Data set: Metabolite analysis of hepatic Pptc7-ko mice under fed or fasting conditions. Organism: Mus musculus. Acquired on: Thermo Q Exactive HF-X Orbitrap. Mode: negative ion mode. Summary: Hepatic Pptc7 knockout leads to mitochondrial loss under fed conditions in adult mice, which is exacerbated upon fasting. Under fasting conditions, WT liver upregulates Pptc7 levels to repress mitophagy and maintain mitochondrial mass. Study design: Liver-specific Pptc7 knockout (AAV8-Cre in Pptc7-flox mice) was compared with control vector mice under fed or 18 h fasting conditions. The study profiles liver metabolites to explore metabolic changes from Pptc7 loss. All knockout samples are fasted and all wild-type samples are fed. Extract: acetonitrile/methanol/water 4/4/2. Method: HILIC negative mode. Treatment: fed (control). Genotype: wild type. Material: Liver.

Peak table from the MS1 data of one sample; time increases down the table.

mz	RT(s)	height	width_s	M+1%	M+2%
406.0020	662	6.1e5	3	-	-
76.9689	662	5.6e5	10	-	-
234.9212	663	4.0e6	6	-	-
348.9023	663	3.8e6	5	18	18
134.8936	663	2.9e6	7	-	-
311.9013	663	2.3e6	9	-	-
192.9107	663	1.8e6	5	-	-
272.9215	663	1.8e6	4	-	-
312.8984	663	1.5e6	8	14	-
293.8908	663	1.5e6	9	-	-
423.0650	663	1.3e6	4	31	-
271.9246	663	1.3e6	5	-	-
322.0442	663	1.2e6	3	-	-
294.8878	663	1.1e6	8	-	-
335.9018	663	9.8e5	11	-	-
135.9700	663	9.5e5	55	-	-
166.0171	663	9.1e5	4	-	-
444.0225	663	8.2e5	4	-	-
154.8760	663	8.1e5	6	-	-
402.0819	663	7.9e5	3	-	-
254.9188	663	7.1e5	4	-	-
276.9312	663	6.9e5	20	-	-
258.9210	663	5.4e5	23	-	-
330.8918	663	3.4e6	4	15	15
293.9448	663	1.0e6	5	-	-
332.1098	663	9.9e5	4	-	-
152.0014	663	8.9e5	4	-	-
294.9420	663	7.3e5	4	-	-
218.9438	663	6.4e5	4	-	-
408.8691	663	6.2e5	4	23	-
601.1287	663	6.1e5	4	-	-
495.1011	663	5.8e5	4	-	-
651.1166	663	5.4e5	3	-	-
97.9584	664	4.0e6	4	-	-
216.9089	664	2.3e6	3	-	-
156.9259	664	1.9e6	3	-	-
430.0769	664	1.8e6	3	-	-
196.8847	664	1.2e6	3	-	-
334.8632	664	6.5e5	5	-	-
274.8965	664	6.1e5	3	-	-
97.2433	664	5.0e5	4	-	-
253.9139	664	4.4e6	4	-	-
79.9563	664	3.0e6	4	-	-
178.9623	664	2.7e6	4	-	-
196.9225	664	2.0e6	2	-	-
280.0116	664	8.8e5	5	-	-
415.0662	664	8.0e5	3	-	-
96.7252	664	7.0e5	2	-	-
97.1938	664	6.9e5	2	-	-
536.0687	664	6.8e5	4	-	-
253.0384	665	2.7e6	4	10	-
85.0285	665	2.0e6	4	-	-
387.0349	665	1.6e6	2	-	-
129.0184	665	4.4e6	4	-	-
271.0570	665	3.4e6	4	-	-
112.8586	665	1.9e6	2	-	-
88.9870	665	1.9e6	6	-	-
303.0832	665	1.3e6	4	-	-
317.0987	665	1.2e6	4	-	-
112.9579	665	1.0e6	2	-	-
358.0360	665	5.9e5	3	-	-
283.0490	665	5.8e5	3	-	-
351.1042	665	5.7e5	4	-	-
157.0133	666	4.5e6	3	6	-
174.0876	666	3.7e6	4	7	-
131.0817	666	3.0e6	4	-	-
116.0706	666	2.4e6	4	-	-
214.0480	666	1.2e6	3	-	-
298.0695	666	1.1e6	3	-	-
334.0265	666	8.9e5	3	-	-
313.9308	667	3.8e6	3	-	-
142.0500	667	2.6e6	6	9	-
146.9650	667	1.7e6	6	-	-
182.0427	667	1.6e6	4	-	-
237.9499	667	8.8e5	3	-	-
314.9293	667	7.4e5	3	-	-
430.8354	667	7.3e5	3	-	-
412.0039	667	7.0e5	3	-	-
256.9190	667	6.9e5	4	-	-
396.8645	667	6.6e5	5	32	-
210.9310	667	2.0e6	4	-	-
236.9528	667	1.1e6	3	24	-
286.9117	667	1.0e6	3	-	-
371.8679	667	8.3e5	4	-	-
274.1043	667	5.6e5	5	-	-
564.0635	667	5.3e5	3	-	-
185.0560	668	3.1e6	5	7	-
91.0291	668	1.0e6	4	-	-
225.0487	668	5.5e5	4	-	-
171.0403	668	5.3e5	6	-	-
141.0660	668	5.3e5	5	-	-
323.3996	668	1.1e6	3	-	-
286.9022	668	8.3e5	2	-	-
652.9485	668	7.7e5	4	-	-
364.8793	668	7.5e5	3	-	-
538.9492	668	5.0e5	4	-	-
588.0747	669	4.6e6	4	18	-
496.9935	669	3.9e6	4	19	6
113.9355	669	3.7e6	3	-	-
345.0101	669	2.7e6	4	-	-
556.9603	669	2.3e6	4	19	15
574.9710	669	2.1e6	3	24	-
436.9726	669	2.0e6	2	-	-
322.6520	669	1.5e6	4	-	-
243.0271	669	1.4e6	4	-	-
405.0314	669	1.1e6	4	-	-
669.0459	669	9.2e5	3	-	-
280.0225	669	9.0e5	4	-	-
233.0774	669	8.2e5	5	-	-
269.0334	669	5.9e5	9	-	-
321.0046	669	5.7e5	3	-	-
255.0178	669	5.1e5	6	-	-
707.0312	669	2.1e6	3	28	-
504.9794	669	1.1e6	3	-	-
420.9952	669	1.0e6	3	-	-
457.0500	669	7.0e5	3	-	-
582.9567	669	5.8e5	3	-	-
427.0004	669	5.7e5	3	-	-
500.9306	670	1.7e6	3	29	-
239.0228	670	1.5e6	4	-	-
91.0291	670	1.0e6	8	-	-
422.5285	670	9.5e5	3	-	-
457.0028	670	9.0e5	3	-	-
285.0283	670	6.7e5	4	-	-
554.9542	671	2.4e6	4	24	-
572.9650	671	5.2e5	3	-	-
142.9976	671	6.2e5	5	-	-
244.9595	671	6.0e5	3	-	-
232.9691	671	5.2e5	3	-	-
376.9262	672	4.5e6	2	-	-
268.9364	672	4.3e6	5	-	-
101.0233	672	3.7e6	3	-	-
283.9436	672	3.2e6	3	-	-
360.9217	672	3.2e6	3	-	-
190.9511	672	2.6e6	3	-	-
170.9511	672	2.5e6	4	-	-
300.9548	672	2.4e6	3	-	-
140.9602	672	2.2e6	3	-	-
560.1401	672	2.1e6	5	20	-
440.9049	672	1.8e6	5	23	17
284.9411	672	1.8e6	3	-	-
211.9098	672	1.6e6	4	16	-
289.8875	672	1.6e6	4	-	-
248.9289	672	1.6e6	4	-	-
286.9627	672	1.4e6	4	-	-
370.9129	672	1.4e6	4	20	-
192.9875	672	1.3e6	4	-	-
436.8931	672	1.1e6	2	-	-
346.9130	672	1.0e6	4	-	-
378.9325	672	9.5e5	3	-	-
292.9361	672	8.6e5	4	-	-
173.9800	672	8.4e5	4	-	-
233.0299	672	7.8e5	4	-	-
178.8836	672	7.8e5	4	-	-
492.0660	672	7.4e5	4	-	-
208.9155	672	7.3e5	4	-	-
290.8850	672	6.9e5	3	-	-
438.8993	672	6.6e5	3	-	-
480.8550	672	6.5e5	2	-	-
145.0133	672	6.4e5	7	-	-
268.9523	672	6.1e5	4	-	-
615.1539	672	5.9e5	3	-	-
285.9497	672	5.5e5	5	-	-
200.9798	672	5.4e5	4	-	-
286.8932	672	5.4e5	3	-	-
296.0440	672	5.0e5	3	-	-
601.0090	672	3.9e6	3	15	-
113.0233	672	2.7e6	4	-	-
174.9366	672	2.6e6	4	-	-
196.8942	672	2.6e6	4	-	-
116.0707	672	2.4e6	7	-	-
156.9355	672	2.4e6	4	-	-
300.5022	672	1.5e6	4	43	-
242.9363	672	1.5e6	4	-	-
404.8838	672	1.0e6	5	-	-
313.0596	672	1.0e6	4	-	-
366.8647	672	1.0e6	4	32	-
188.0557	672	9.9e5	4	-	-
330.9698	672	8.1e5	3	-	-
541.0942	672	7.2e5	4	-	-
622.9908	672	7.0e5	3	-	-
206.9724	672	5.7e5	4	-	-
115.0390	672	5.6e5	60	-	-
337.0585	672	5.6e5	5	-	-
375.9921	673	4.6e6	3	27	-
209.0086	673	3.9e6	4	13	-
290.0881	673	1.9e6	4	12	-
657.0042	673	9.7e5	3	-	-
252.9145	673	8.4e5	4	-	-
99.0076	673	7.3e5	2	-	-
355.0881	673	6.3e5	4	-	-
503.1618	673	6.0e5	4	-	-
213.0164	673	5.2e5	10	-	-
121.0284	673	5.2e5	15	-	-
225.0070	673	3.8e6	4	-	-
165.0397	673	2.3e6	11	-	-
386.9831	673	1.6e6	4	28	-
135.0289	673	1.3e6	11	-	-
165.0185	673	1.1e6	4	-	-
312.8556	673	9.9e5	5	-	-
235.9912	673	8.0e5	9	-	-
309.8556	673	6.2e5	4	-	-
137.9856	673	5.8e5	20	-	-
310.8546	673	5.6e5	5	-	-
195.0503	674	3.8e6	10	9	-
236.9875	674	3.2e6	9	-	-
246.0615	674	2.5e6	4	11	-
241.0020	674	1.7e6	6	-	-
228.0509	674	7.9e5	3	-	-
225.0163	674	7.0e5	3	-	-
117.9276	674	6.1e5	12	-	-
272.8830	674	3.4e6	4	-	-
132.0293	674	3.4e6	3	-	-
370.8684	674	3.4e6	3	28	16
581.9767	674	1.6e6	3	25	-
217.0713	674	1.0e6	3	-	-
235.0456	674	1.0e6	4	-	-
376.1011	674	7.7e5	3	-	-
262.9530	674	7.7e5	3	-	-
314.9652	674	7.4e5	4	-	-
485.9886	674	7.1e5	4	-	-
430.8354	674	7.0e5	3	-	-
356.8814	674	5.6e5	4	-	-
274.8802	674	5.6e5	4	-	-
313.9307	674	5.4e5	3	-	-
235.9532	675	3.9e6	3	-	-
448.0039	675	3.6e6	4	12	-
147.0290	675	2.5e6	13	-	-
187.1081	675	1.5e6	4	-	-
114.9352	675	8.7e5	3	-	-
290.0992	675	7.7e5	4	-	-
234.9754	675	6.2e5	20	-	-
203.0554	675	5.5e5	4	-	-
325.5192	675	2.8e6	4	22	-
146.0813	675	2.7e6	4	9	-
205.0348	675	2.6e6	7	9	-
209.0297	675	2.0e6	9	-	-
87.0077	675	1.8e6	17	-	-
219.0505	675	1.3e6	4	-	-
502.9944	675	1.2e6	3	-	-
236.0231	675	6.2e5	4	-	-
407.0054	676	1.4e6	6	17	-
171.1482	676	1.1e6	6	-	-
260.0885	676	9.0e5	6	-	-
248.7293	676	7.2e5	4	-	-
324.9550	676	6.7e5	4	-	-
170.4582	676	5.3e5	5	-	-
446.9642	676	5.0e5	3	-	-
282.9988	676	1.1e6	5	-	-
363.0330	676	7.5e5	5	-	-
369.0216	676	7.5e5	4	-	-
313.0042	676	5.6e5	9	-	-
101.0234	677	3.4e6	25	-	-
519.0532	677	2.8e6	3	14	-
174.9365	677	1.5e6	4	-	-
332.1113	677	1.1e6	4	-	-
171.5558	677	5.1e5	4	-	-
305.0276	678	2.4e6	4	14	-
271.9312	678	2.2e6	5	17	-
420.9973	678	2.2e6	3	-	-
111.0077	678	2.2e6	4	-	-
268.9736	678	1.9e6	3	-	-
522.9200	678	1.2e6	3	-	-
250.9724	678	1.2e6	3	-	-
152.0014	678	9.6e5	6	-	-
515.0335	678	7.8e5	2	-	-
486.8986	678	7.0e5	2	-	-
234.0015	678	6.8e5	5	-	-
231.9719	678	5.7e5	3	-	-
272.9294	678	5.1e5	3	-	-
273.9837	678	5.0e5	3	-	-
253.0091	678	4.1e6	5	-	-
462.9534	678	3.5e6	3	14	-
365.0016	678	3.4e6	3	-	-
480.9636	678	3.0e6	2	15	-
213.9607	678	2.4e6	5	-	-
538.9793	678	2.1e6	2	-	-
152.9949	678	2.1e6	6	-	-
540.9309	678	1.8e6	3	-	-
290.9397	678	1.7e6	5	-	-
274.9800	678	1.6e6	5	-	-
504.9096	678	1.5e6	3	-	-
610.1130	678	1.3e6	5	-	-
166.0170	678	1.1e6	5	-	-
744.0845	678	1.1e6	4	-	-
408.9216	678	9.3e5	3	-	-
352.9573	678	9.0e5	4	-	-
495.0422	678	7.6e5	5	-	-
464.9048	678	6.2e5	3	-	-
400.9711	678	5.9e5	4	-	-
256.9694	678	5.8e5	3	-	-
442.9796	678	5.7e5	3	-	-
351.0051	678	5.3e5	3	-	-
327.9603	679	3.9e6	6	-	-
168.9899	679	2.5e6	6	-	-
261.0014	679	2.5e6	5	-	-
328.9564	679	2.2e6	6	-	-
334.9465	679	1.9e6	4	12	-
386.9277	679	1.4e6	6	17	-
401.0246	679	1.2e6	3	-	-
430.9344	679	8.4e5	5	-	-
341.0039	679	8.3e5	3	-	-
460.9922	679	7.8e5	2	-	-
294.9934	679	7.2e5	6	-	-
308.9501	679	6.7e5	5	-	-
478.0901	679	6.5e5	5	-	-
412.9239	679	5.9e5	5	-	-
472.0623	679	5.1e5	2	-	-
404.9382	679	4.2e6	7	16	13
190.0350	679	4.2e6	6	-	-
111.0077	679	3.3e6	3	-	-
410.0077	679	2.2e6	3	-	-
246.9676	679	2.1e6	5	-	-
500.9259	679	1.8e6	6	28	-
102.0550	679	1.4e6	7	-	-
378.0261	679	1.4e6	4	-	-
272.0888	679	9.3e5	5	-	-
354.0435	679	7.4e5	4	-	-
482.9156	679	6.9e5	7	28	-
382.5289	679	5.9e5	3	-	-
410.5267	679	5.8e5	4	-	-
372.9704	679	5.7e5	5	-	-
306.9890	680	4.0e6	4	6	-
270.9678	680	1.9e6	4	-	-
501.1312	680	1.4e6	4	21	-
408.0440	680	8.5e5	4	-	-
324.9453	680	7.2e5	4	-	-
464.0982	680	5.5e5	2	-	-
384.9666	681	1.6e6	3	-	-
480.9721	681	1.1e6	4	-	-
273.0379	681	1.1e6	4	-	-
395.9993	681	1.1e6	4	-	-
402.9949	681	4.1e6	3	9	-
429.1041	681	1.9e6	4	13	-
140.0108	681	1.6e6	4	-	-
134.8937	681	1.4e6	12	-	-
444.0674	681	9.4e5	4	-	-
211.0008	681	7.8e5	4	-	-
296.0514	682	2.2e6	4	-	-
213.8454	682	1.2e6	3	-	-
451.0863	682	1.1e6	3	-	-
215.0453	682	6.4e5	3	-	-
465.9908	682	4.7e6	4	21	15
543.9686	682	1.5e6	4	24	14
254.0151	682	6.7e5	14	-	-
214.2481	682	6.4e5	3	-	-
304.0607	683	3.5e6	5	11	-
236.9527	683	2.4e6	14	21	-
237.9500	683	1.6e6	15	-	-
136.9901	683	1.4e6	4	-	-
307.1145	683	5.6e5	5	-	-
326.0738	684	1.2e6	4	25	-
653.1554	684	1.0e6	5	24	-
395.0876	684	5.8e5	5	-	-
286.9118	685	3.8e6	13	-	-
338.0662	685	7.6e5	4	-	-
76.9689	685	6.9e5	24	-	-
662.1571	685	7.7e5	5	33	-
288.1451	685	6.7e5	5	-	-
330.5747	685	6.5e5	4	-	-
334.8964	685	6.4e5	14	-	-
350.8603	685	5.6e5	14	-	-
274.8800	685	5.4e5	15	-	-
316.1162	685	5.3e5	4	-	-
114.9352	686	9.8e5	21	-	-
220.0644	686	7.3e5	4	-	-
145.0497	686	7.3e5	6	-	-
140.9853	686	7.5e5	7	-	-
210.9311	687	4.1e6	15	-	-
336.8984	687	3.1e6	18	-	-
209.9336	687	1.0e6	14	-	-
335.9023	687	7.1e5	18	-	-
293.4857	687	6.1e5	7	21	-
414.8753	687	5.9e5	14	-	-
184.9848	687	5.3e5	4	-	-
426.1615	687	5.2e5	5	28	-
252.4905	688	1.6e6	5	-	-
201.0249	688	2.1e6	12	-	-
91.0291	688	1.2e6	20	9	-
247.0568	688	9.6e5	5	-	-
156.0004	689	4.7e6	71	-	-
156.9975	689	3.4e6	66	-	-
527.9707	689	2.0e6	7	-	-
288.9087	689	1.5e6	13	-	-
130.9563	689	8.3e5	18	-	-
474.8421	689	8.3e5	11	36	-
174.9609	689	7.9e5	16	-	-
287.9113	689	5.6e5	13	-	-
467.0348	689	1.2e6	4	-	-
396.8648	689	8.9e5	13	-	-
337.8979	689	6.9e5	17	-	-
448.8458	689	6.2e5	13	33	-
364.8889	690	8.9e5	12	21	-
263.4753	690	5.2e5	7	18	-
234.9211	690	2.9e6	14	-	-
252.4847	690	2.2e6	3	-	-
336.9997	690	1.7e6	4	10	-
414.9769	690	8.4e5	4	-	-
352.8574	690	6.1e5	13	-	-
292.9457	691	4.3e6	16	-	-
